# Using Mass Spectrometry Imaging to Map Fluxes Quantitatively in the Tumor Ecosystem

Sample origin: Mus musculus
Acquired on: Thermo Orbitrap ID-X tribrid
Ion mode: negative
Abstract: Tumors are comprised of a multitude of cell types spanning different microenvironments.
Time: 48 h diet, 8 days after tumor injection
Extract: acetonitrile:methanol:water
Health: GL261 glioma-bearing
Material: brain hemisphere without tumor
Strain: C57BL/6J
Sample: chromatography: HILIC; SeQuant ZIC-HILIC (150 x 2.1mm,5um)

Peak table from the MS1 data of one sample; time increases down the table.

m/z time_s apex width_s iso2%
350.109 243 2.0e3 25 -
709.355 245 1.4e4 9 -
132.868 245 1.4e4 11 -
105.019 245 1.2e4 20 -
116.072 245 4.3e3 25 -
624.790 245 4.0e3 9 -
160.125 245 3.7e3 13 -
625.042 245 3.6e3 23 -
169.098 245 3.6e3 92 -
289.055 245 3.0e3 14 -
720.392 245 2.7e3 18 -
108.029 245 2.2e3 22 -
160.098 245 2.1e3 13 -
202.109 245 2.1e3 13 -
204.115 245 1.7e3 13 -
156.006 247 3.5e4 14 -
91.031 247 2.2e4 14 -
125.900 247 1.2e4 44 -
571.128 247 9.0e3 14 -
718.363 247 6.4e3 12 -
78.967 247 6.2e3 62 -
88.040 247 5.8e3 9 -
116.934 247 4.8e3 27 -
325.032 247 3.5e3 16 -
352.116 247 3.1e3 18 -
99.020 247 3.1e3 27 -
187.003 247 3.1e3 13 -
158.119 247 2.1e3 14 -
134.074 247 2.0e3 16 -
421.077 247 2.0e3 9 -
131.026 247 1.9e3 35 -
276.104 248 3.2e4 12 -
126.905 248 2.6e4 176 -
139.043 248 2.4e4 7 -
268.071 248 2.1e4 12 -
273.087 248 1.2e4 11 -
271.083 248 1.0e4 11 -
535.155 248 9.9e3 12 22
77.970 248 9.3e3 25 -
87.009 248 8.5e3 18 -
